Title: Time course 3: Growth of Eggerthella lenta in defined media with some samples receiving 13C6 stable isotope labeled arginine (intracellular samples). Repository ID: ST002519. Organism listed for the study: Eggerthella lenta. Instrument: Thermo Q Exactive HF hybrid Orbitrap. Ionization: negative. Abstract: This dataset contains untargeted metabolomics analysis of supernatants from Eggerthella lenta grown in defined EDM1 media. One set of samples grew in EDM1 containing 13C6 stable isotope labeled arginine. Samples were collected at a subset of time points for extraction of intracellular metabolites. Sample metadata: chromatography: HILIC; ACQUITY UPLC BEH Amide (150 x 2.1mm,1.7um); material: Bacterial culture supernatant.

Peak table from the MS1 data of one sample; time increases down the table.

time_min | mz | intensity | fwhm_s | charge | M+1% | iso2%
8.66 | 130.051 | 1.4e5 | 5 | - | - | -
8.67 | 91.004 | 2.5e6 | 6 | - | - | -
8.71 | 129.976 | 2.4e5 | 8 | - | - | -
8.76 | 130.051 | 1.2e5 | 5 | - | - | -
8.79 | 116.921 | 2.8e5 | 12 | - | - | -
8.89 | 130.051 | 1.3e5 | 5 | - | - | -
8.89 | 119.947 | 8.9e4 | 78 | - | - | -
8.90 | 91.004 | 2.7e6 | 4 | - | - | -
8.90 | 144.924 | 1.3e6 | 25 | - | - | -
8.90 | 61.988 | 1.1e6 | 12 | - | - | -
8.90 | 129.976 | 2.6e5 | 11 | - | - | -
8.90 | 99.926 | 2.0e5 | 7 | - | - | -
8.90 | 130.087 | 1.6e5 | 81 | - | - | -
8.90 | 118.051 | 1.1e5 | 12 | - | - | -
8.90 | 132.868 | 9.8e4 | 48 | - | - | -
8.93 | 116.921 | 2.2e5 | 3 | - | - | -
8.94 | 201.906 | 9.1e4 | 112 | - | - | -
8.96 | 116.921 | 2.6e5 | 8 | - | - | -
8.96 | 130.051 | 1.4e5 | 4 | - | - | -
9.03 | 91.004 | 2.7e6 | 18 | - | - | -
9.03 | 99.926 | 2.0e5 | 13 | - | - | -
9.07 | 129.976 | 2.7e5 | 30 | - | - | -
9.11 | 146.966 | 2.0e6 | 96 | - | - | -
9.13 | 116.921 | 2.6e5 | 12 | - | - | -
9.17 | 130.051 | 1.3e5 | 5 | - | - | -
9.17 | 118.051 | 1.1e5 | 39 | - | - | -
9.18 | 61.988 | 1.1e6 | 11 | - | - | -
9.21 | 146.966 | 1.7e6 | 3 | - | - | -
9.21 | 116.929 | 1.1e6 | 4 | - | - | -
9.21 | 61.988 | 9.4e5 | 3 | - | - | -
9.22 | 144.923 | 1.1e6 | 21 | - | - | -
9.23 | 130.087 | 1.5e5 | 31 | - | - | -
9.26 | 116.921 | 2.3e5 | 17 | - | - | -
9.34 | 130.051 | 1.2e5 | 9 | - | - | -
9.35 | 61.988 | 1.1e6 | 6 | - | - | -
9.41 | 91.004 | 2.5e6 | 6 | - | - | -
9.41 | 61.988 | 1.2e6 | 2 | - | - | -
9.41 | 164.957 | 1.4e5 | 26 | - | - | -
9.47 | 96.970 | 3.6e5 | 14 | - | - | -
9.47 | 98.025 | 9.0e4 | 55 | - | - | -
